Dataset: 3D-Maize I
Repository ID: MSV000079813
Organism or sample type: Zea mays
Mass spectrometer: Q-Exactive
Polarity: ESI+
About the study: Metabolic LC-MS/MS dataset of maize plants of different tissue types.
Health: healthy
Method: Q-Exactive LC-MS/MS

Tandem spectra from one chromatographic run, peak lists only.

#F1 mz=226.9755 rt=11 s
165.0424	100
208.0639	82
170.0833	57
180.0687	49
155.0599	38
169.0747	29
178.0524	20
81.0714	14
209.0660	14
149.8922	12

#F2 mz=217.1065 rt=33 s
158.0835	100
217.1054	79
87.0446	57
155.0703	50
173.0812	28
194.9434	21
86.0615	19
172.0991	18
111.0458	16
174.9998	11

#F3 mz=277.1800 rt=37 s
172.0969	100
87.0447	55
173.1029	11
158.0838	4
149.0253	4
172.0764	4

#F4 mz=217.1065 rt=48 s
157.0260	100
217.1062	94
155.0702	94
194.9436	85
111.0444	48
173.0807	44
190.9565	33
87.0455	25
158.0833	22
158.0313	21

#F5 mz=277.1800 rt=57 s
172.0968	100
87.0446	50
173.1028	10
149.0235	7
158.0836	5
86.0615	4
197.9875	4
213.9241	3

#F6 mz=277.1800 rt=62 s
172.0969	100
87.0446	59
173.1026	11
149.0251	6
158.0828	6
232.1203	4
86.0614	2

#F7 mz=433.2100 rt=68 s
155.0703	100
433.2070	34
173.0810	22
111.0445	13
217.1069	13
156.0759	9
83.0507	9
389.1889	8
129.0566	5
199.0990	5

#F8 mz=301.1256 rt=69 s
301.1250	100
140.0722	21
182.0827	19
292.0929	6
75.9349	5

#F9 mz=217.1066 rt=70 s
194.9436	100
155.0703	86
217.1062	78
157.0261	71
173.0812	39
101.0601	34
111.0443	33
163.0392	25
190.9559	20
83.0505	18

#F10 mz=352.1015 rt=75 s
352.0993	100
190.0496	13
141.1949	6
111.4706	6
168.6246	5
94.5047	5

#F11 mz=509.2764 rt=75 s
509.2755	100
129.1390	37
112.1137	32
364.1247	26
435.1992	11
307.0658	6
112.1068	5
384.4496	5
186.8695	5
94.9939	5

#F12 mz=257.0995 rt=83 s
257.0995	100
166.9943	8
127.1529	8
96.0235	7

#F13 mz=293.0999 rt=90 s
293.0996	100
136.0776	23
87.0454	9
211.0669	7
246.0008	7
145.9577	6

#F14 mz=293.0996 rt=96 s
293.0995	100
211.0681	21
90.9777	8
136.0769	8
133.9654	7
87.0452	6
145.0512	6
256.7343	5

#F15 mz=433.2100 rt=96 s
155.0703	100
433.2067	30
191.1067	21
173.0812	20
111.0444	12
219.1015	12
217.1073	12
83.0506	12
237.1158	7
156.0762	6

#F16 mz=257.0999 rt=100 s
257.0990	100
105.0714	42
206.1205	25
123.1181	7
234.9605	7
185.8223	7
155.0719	6
138.9283	6

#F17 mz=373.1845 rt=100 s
178.0499	100
373.1837	58
201.0401	20
196.0600	20
147.0460	12
357.1117	12
150.0563	10
194.0462	7
313.1204	6
195.1382	5

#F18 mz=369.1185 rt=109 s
177.0546	100
145.0284	34
178.0583	14
159.1017	13
164.0730	7
182.0841	5
146.0339	5
177.1145	5
85.0661	3
117.0349	2

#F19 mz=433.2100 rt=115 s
155.0703	100
433.2072	41
237.1118	24
173.0809	18
219.1019	16
111.0456	15
83.0498	12
217.1068	12
156.0738	12
193.0858	10

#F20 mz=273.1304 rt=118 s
273.1309	100
232.9300	8
87.0456	8
150.1039	8
213.2409	6
250.9407	6

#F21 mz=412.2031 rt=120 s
412.2031	100
87.0453	2
154.0925	2
267.9942	2
283.0662	2
109.1021	2
104.9801	2

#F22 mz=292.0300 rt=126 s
211.0647	100
131.9670	55
181.0544	41
186.1126	27
87.0447	20
133.9657	14
172.0968	12
180.0491	10
210.0602	8
212.0707	8

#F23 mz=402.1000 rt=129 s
177.0547	100
145.0285	23
178.0589	14
193.0887	10
91.0550	4
211.1000	2

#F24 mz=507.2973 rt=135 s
507.2970	100
265.0861	35
155.1202	15
243.2222	10
119.0507	10
347.1288	10
112.1137	9
120.0586	9
292.0656	9
266.0929	5

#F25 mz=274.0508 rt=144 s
246.0194	100
274.0506	49
247.0226	16
123.1184	7
174.9716	6
245.9958	5
100.0772	5
248.0187	3

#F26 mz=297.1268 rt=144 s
177.0215	100
159.0110	55
252.0685	25
148.9905	10
178.0249	8
130.9815	6
160.0143	5
133.0650	4
253.0752	3
179.0203	3

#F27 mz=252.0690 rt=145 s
177.0216	100
159.0110	36
148.9903	21
172.0967	18
130.9799	10
87.0446	9
178.0248	8
88.9706	4
186.1152	4
105.0008	3

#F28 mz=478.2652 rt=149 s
209.0808	100
177.0547	35
149.0596	32
181.0885	24
121.0664	12
93.0345	6
153.0927	5
433.2099	5
125.0609	3
155.0723	3

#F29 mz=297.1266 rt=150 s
177.0216	100
159.0110	47
252.0687	24
148.9904	10
178.0249	8
130.9799	6
253.0719	4
160.0145	4
179.0162	3

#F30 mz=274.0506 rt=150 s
246.0194	100
274.0506	45
247.0225	15
248.0146	5
123.1171	4
100.0762	2

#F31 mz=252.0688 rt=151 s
177.0215	100
159.0110	37
148.9903	22
130.9798	9
178.0247	8
172.0967	6
105.0007	3
179.0158	3
87.0445	3
160.0142	3

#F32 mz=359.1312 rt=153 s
359.1311	100
315.1418	16
205.0724	7
204.0687	6
316.1500	5
123.1186	2
329.1185	2
202.1103	2
86.0980	2
87.0452	2

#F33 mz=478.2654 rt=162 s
317.0657	100
272.0914	92
300.0874	49
85.0297	15
318.1025	14
318.0708	9
163.0411	5
302.0453	4
335.8653	4
257.0716	4

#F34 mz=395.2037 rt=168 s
395.2025	100
197.1159	5
202.1101	5
177.0564	5
386.1945	4
332.0849	4
86.0611	3

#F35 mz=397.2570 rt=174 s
397.2560	100
123.1177	2
81.0711	1
367.2497	1
135.1187	1
202.1095	1
276.9043	1
143.0950	1
281.2635	1
316.6855	1

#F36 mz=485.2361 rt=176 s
485.2357	100
441.2460	21
442.2477	6
399.2419	4
271.0468	3
289.0579	3
185.0438	1
227.0558	1
123.1184	1
245.0653	1

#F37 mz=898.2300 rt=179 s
565.0906	100
478.0821	43
567.0897	35
566.0927	32
672.1756	24
673.1791	19
583.1125	10
479.0930	10
674.1743	9
480.0886	8

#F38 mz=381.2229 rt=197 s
177.0546	100
145.0303	24
178.0607	14
202.1103	10
81.0712	9
221.1173	6
123.1180	5
127.0401	4
125.0973	4
99.0454	4

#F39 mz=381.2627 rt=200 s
381.2611	100
123.1186	13
177.0572	13
202.1100	11
127.0406	10
85.0297	5
81.0712	5
105.0192	4
349.2412	3
131.0718	3

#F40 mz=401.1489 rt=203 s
158.9964	100
162.9913	98
144.9828	79
177.0071	72
265.0229	65
205.0020	61
98.9769	45
116.9862	37
223.0124	34
81.0713	15

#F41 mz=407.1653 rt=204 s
339.1778	100
340.1812	19
201.0371	16
123.1186	12
203.0553	11
90.9782	9
81.0713	8
202.1094	5
109.1030	4
307.2673	4

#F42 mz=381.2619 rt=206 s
381.2609	100
202.1105	5
351.2565	4
225.1482	2
123.1177	2
81.0711	2
143.0955	1
283.7938	1

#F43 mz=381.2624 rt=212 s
381.2611	100
202.1104	9
123.1180	6
81.0711	3
351.2569	2
195.1015	2
84.0820	2
271.9556	2
168.9881	2
181.1237	2

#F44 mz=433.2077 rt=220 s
155.0704	100
433.2074	34
173.0810	26
217.1071	14
111.0457	14
389.1718	11
156.0745	10
127.0771	5
83.0506	5
129.0562	5

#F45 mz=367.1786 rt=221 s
367.1775	100
269.1108	38
123.1184	26
349.1743	26
202.1089	16
143.0960	9
287.1206	9
81.0711	8
101.0611	7
251.0960	7

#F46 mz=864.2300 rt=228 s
549.0948	100
550.1003	44
490.0822	40
551.1058	31
491.0933	17
138.0920	9
246.9085	4
107.0387	3

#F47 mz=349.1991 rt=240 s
349.1983	100
305.1284	26
123.1184	18
202.1105	17
90.9780	15
287.1201	12
309.1262	8
81.0711	8
143.0961	6
331.2885	5

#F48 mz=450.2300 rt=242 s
155.0722	100
433.2072	95
434.2184	27
173.0831	24
217.1100	21
389.1872	10
123.1184	9
156.0755	9
111.0452	7
143.0960	6

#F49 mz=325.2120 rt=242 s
220.1331	100
192.1412	46
248.1322	39
280.1537	34
81.0713	18
160.1141	17
221.1405	15
123.1183	13
193.1431	6
249.1348	6

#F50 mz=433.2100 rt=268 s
155.0703	100
433.2062	29
173.0808	22
217.1070	14
111.0456	14
105.0714	10
156.0739	7
83.0506	6
129.0565	6
389.1869	5

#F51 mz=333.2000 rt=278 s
333.2029	100
90.9780	10
123.1178	8
287.1211	7
202.1084	7
291.1599	6
135.8493	5
236.8337	5
171.1147	5
163.9167	5

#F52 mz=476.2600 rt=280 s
133.0649	100
297.1332	36
134.0699	13
279.1231	9
298.1358	7
151.0757	5
129.0564	3
81.0348	3

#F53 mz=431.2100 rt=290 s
133.0649	100
155.0703	23
134.0682	10
119.0858	9
173.0809	5
151.0754	5
129.0548	4
111.0455	4
217.1075	4
279.1223	4

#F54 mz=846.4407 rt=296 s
119.0857	100
135.0805	29
415.2121	18
120.0893	9
416.2220	7
107.0869	6
281.1433	5
129.0555	4
433.3365	4
437.2032	2

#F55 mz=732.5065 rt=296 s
318.3000	100
437.1925	42
319.3032	23
300.2902	15
282.2840	11
184.0757	10
134.9824	5
437.1344	3
301.2959	3
81.0709	2

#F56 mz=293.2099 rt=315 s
293.2082	100
275.2003	33
95.0861	27
81.0705	23
93.0705	23
277.2159	23
107.0860	22
133.1013	21
121.1014	18
79.0549	18

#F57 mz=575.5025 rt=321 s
575.5029	100
95.0872	73
81.0715	65
109.1030	33
83.0871	22
85.1028	21
123.1187	18
93.0715	14
79.0557	13
97.1029	12

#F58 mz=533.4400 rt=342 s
143.0162	100
115.0215	28
89.0061	26
144.0196	14
329.2144	12
145.0117	10
161.0266	7
330.2176	6
116.0251	3
117.0173	3

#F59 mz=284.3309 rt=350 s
109.1027	100
95.0869	92
116.1086	73
83.0866	42
93.0711	40
251.2032	40
81.0710	40
121.1025	36
267.2140	36
269.2502	35

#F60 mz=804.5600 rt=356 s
146.9837	100
86.0970	50
621.4857	47
804.5507	30
745.4776	27
622.4886	26
746.4796	17
97.0775	16
142.1356	15
184.0739	14

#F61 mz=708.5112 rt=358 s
495.2657	100
439.2031	55
551.3282	47
607.3909	43
496.2690	41
663.4532	35
383.1404	26
608.3941	25
552.3317	22
664.4567	22

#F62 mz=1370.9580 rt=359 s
495.2657	100
663.4532	70
439.2031	51
551.3281	47
607.3909	43
664.4565	32
496.2690	29
383.1403	19
608.3941	18
552.3315	16

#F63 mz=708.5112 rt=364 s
495.2657	100
607.3910	66
551.3283	58
439.2032	56
663.4533	54
496.2691	41
608.3941	36
664.4568	33
383.1405	32
552.3317	26

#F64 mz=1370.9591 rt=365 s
495.2658	100
663.4536	99
551.3282	56
607.3909	54
439.2032	46
664.4571	45
496.2697	28
608.3945	25
552.3325	17
383.1406	16

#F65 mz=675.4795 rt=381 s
675.4816	100
335.1827	46
391.2083	22
102.0691	12
146.0956	11
168.1089	10
336.1920	10
117.0925	10
124.0822	8
95.0870	8

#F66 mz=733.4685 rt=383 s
134.9819	100
621.4849	73
622.4883	36
733.4734	32
81.0713	31
95.0861	23
623.4965	17
184.0732	14
599.5031	12
109.1028	11

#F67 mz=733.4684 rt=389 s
134.9818	100
621.4858	70
622.4892	33
95.0870	18
81.0705	17
623.4976	16
184.0740	13
109.1028	10
599.5133	10
117.0928	9

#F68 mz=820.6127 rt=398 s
820.6222	100
117.0917	6
87.0451	6
146.0956	5
89.0610	4
80.0555	4
102.0688	4
168.1081	3
124.0823	3
133.0878	3

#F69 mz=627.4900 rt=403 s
349.1985	100
351.2143	55
627.4939	33
350.2021	22
313.2795	12
95.0870	10
335.2639	7
81.0715	7
261.2250	6
109.1028	5

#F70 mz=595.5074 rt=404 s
317.2086	100
595.5084	34
318.2126	24
299.1974	17
81.0711	9
95.0869	8
93.0713	7
119.0865	5
107.0868	4
121.1024	3

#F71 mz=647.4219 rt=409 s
647.4202	100
535.2979	83
479.2353	63
591.3608	49
423.1717	39
536.3001	35
480.2379	24
592.3649	23
367.1165	19
424.1814	10

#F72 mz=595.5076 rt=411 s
317.2086	100
595.5073	40
318.2125	22
299.1976	21
81.0714	7
95.0870	7
109.1028	6
123.1184	5
107.0866	2
300.2035	2

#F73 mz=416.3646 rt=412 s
151.0754	100
416.3645	78
191.1066	30
150.0675	27
152.0795	13
192.1099	5
164.0833	5
177.0910	4
122.0727	3
205.1222	3

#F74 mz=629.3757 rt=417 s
629.3843	100
351.2138	88
352.2177	21
282.2789	17
353.2288	12
349.2036	9
264.2732	9
610.5909	8
611.5924	7
81.0714	7

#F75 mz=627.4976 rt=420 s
349.1982	100
610.5768	35
282.2794	33
627.4941	31
264.2689	21
350.2014	19
351.2134	18
592.5643	10
252.2724	7
95.0870	7

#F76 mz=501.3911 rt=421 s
501.3912	100
469.3650	43
470.3693	15
469.3046	2
471.3771	1
238.1022	1
149.8518	1

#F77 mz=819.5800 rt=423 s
819.5888	100
392.2229	17
117.0921	11
753.4481	10
655.5499	9
554.3810	7
86.0977	6
744.8182	6
268.7712	6
190.1209	5

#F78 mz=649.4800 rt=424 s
649.4800	100
468.3568	18
204.1122	6
469.3607	6
165.0931	4
219.1766	2
117.0923	1
271.1336	1
146.0954	1
615.5135	1

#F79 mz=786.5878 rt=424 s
184.0734	100
313.2737	11
86.0969	11
185.0771	9
337.2737	7
125.0016	5
575.5033	4
95.0862	3
109.1017	3
81.0713	2

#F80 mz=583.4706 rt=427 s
193.1199	100
237.1096	21
194.1234	12
583.4700	9
238.1165	3
193.0958	3

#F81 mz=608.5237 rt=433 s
277.1797	100
295.1902	46
137.0597	34
278.1830	21
249.1848	10
296.1935	10
231.1744	8
331.1878	7
111.0444	5
203.1796	5

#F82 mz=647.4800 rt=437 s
333.2036	100
611.5008	40
334.2073	19
612.5037	16
315.1928	8
333.1657	5
613.5203	3

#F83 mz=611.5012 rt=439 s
333.2033	100
335.1823	43
611.5015	40
334.2066	24
333.1654	6
315.1953	2

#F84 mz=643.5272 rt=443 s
365.2297	100
643.5269	35
366.2331	23
367.2356	2

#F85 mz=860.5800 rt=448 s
792.5949	100
793.5992	62
794.6009	12
635.4658	6
104.9930	2

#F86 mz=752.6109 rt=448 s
262.2529	100
263.2567	19
572.5402	15
573.5450	10
250.2528	8
599.5010	7
280.2682	6
81.0713	6
262.2270	5
107.0871	5

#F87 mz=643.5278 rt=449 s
365.2297	100
643.5267	36
366.2332	23

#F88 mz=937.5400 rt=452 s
551.2053	100
659.2493	43
552.2090	42
937.5506	21
660.2492	17
627.2227	14
313.2736	14
339.2944	11
81.0711	9
683.3679	4

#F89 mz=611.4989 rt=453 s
333.2035	100
611.5080	29
334.2076	24
335.2210	3

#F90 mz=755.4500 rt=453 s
184.0734	100
755.4590	21
86.0970	10
325.2111	7
156.9639	7
475.2190	6
125.0000	5
185.0766	3
453.2371	3

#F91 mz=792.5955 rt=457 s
792.5952	100
482.3085	3
146.9818	2
184.0762	1
376.3256	1
86.0977	1
102.0690	1
81.0711	1

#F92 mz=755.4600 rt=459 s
184.0733	100
755.4591	25
86.0970	9
325.2114	9
475.2196	9
156.9636	7
124.9999	5
453.2370	5
185.0773	2
476.2239	2

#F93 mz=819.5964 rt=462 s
819.5950	100
753.4504	10
790.6728	8
198.9755	6
612.4240	6
95.0863	5
404.8380	5
449.1565	5
423.7851	5
93.8786	5

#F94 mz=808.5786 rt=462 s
146.9837	100
184.0732	41
86.0971	40
625.5137	30
808.5853	26
749.4996	20
626.5162	15
750.5280	13
461.2105	9
95.0868	9

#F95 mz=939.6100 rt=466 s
146.9817	100
804.5519	87
226.9552	66
939.6033	50
86.0970	49
621.4847	48
745.4757	42
90.9781	40
158.9664	35
805.5693	21

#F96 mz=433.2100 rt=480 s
155.0703	100
433.2071	33
173.0835	22
217.1075	14
111.0443	13
389.1798	11
156.0737	10
83.0506	7
220.9379	6
127.0769	3

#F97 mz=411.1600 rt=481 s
411.1623	100
356.4124	5
262.0682	4

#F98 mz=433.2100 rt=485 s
155.0703	100
433.2067	33
173.0812	21
111.0444	17
217.1107	14
156.0740	10
83.0505	6
90.9782	6
127.0771	5
220.9358	5

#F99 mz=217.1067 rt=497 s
194.9436	100
155.0702	72
217.1058	63
173.0808	33
111.0458	26
158.0834	24
87.0447	20
195.9460	14
157.0282	14
129.0563	14

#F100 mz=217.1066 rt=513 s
194.9435	100
217.1061	51
155.0701	50
173.0807	29
111.0443	24
157.0260	23
87.0447	14
158.0815	14
101.0612	12
212.9575	10

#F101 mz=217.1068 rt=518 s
194.9465	100
217.1098	57
155.0703	56
173.0812	33
157.0260	28
111.0446	26
158.0834	20
87.0456	16
83.0507	11
101.0613	11

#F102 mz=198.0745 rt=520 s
130.0864	100
128.9510	44
146.9634	38
140.0707	37
135.9455	18
153.9560	16
194.9436	16
125.0026	16
158.9638	15
174.9858	12

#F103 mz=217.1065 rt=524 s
194.9435	100
217.1060	68
155.0704	63
173.0808	36
158.0812	30
111.0457	26
157.0284	26
87.0446	18
195.9463	13
101.0613	13

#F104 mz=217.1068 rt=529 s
194.9435	100
155.0703	61
217.1060	54
173.0810	34
158.0812	27
111.0457	22
157.0259	21
87.0455	15
195.9467	14
101.0612	13

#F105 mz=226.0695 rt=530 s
158.0812	100
90.9781	53
165.0445	35
208.0606	33
163.9423	26
170.0835	24
155.0596	20
180.0678	18
203.9404	9
181.9530	8

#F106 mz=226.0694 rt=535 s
158.0811	100
90.9772	38
170.0815	25
208.0634	18
163.9427	15
165.0440	13
155.0592	13
203.9420	12
159.0872	11
184.9716	10
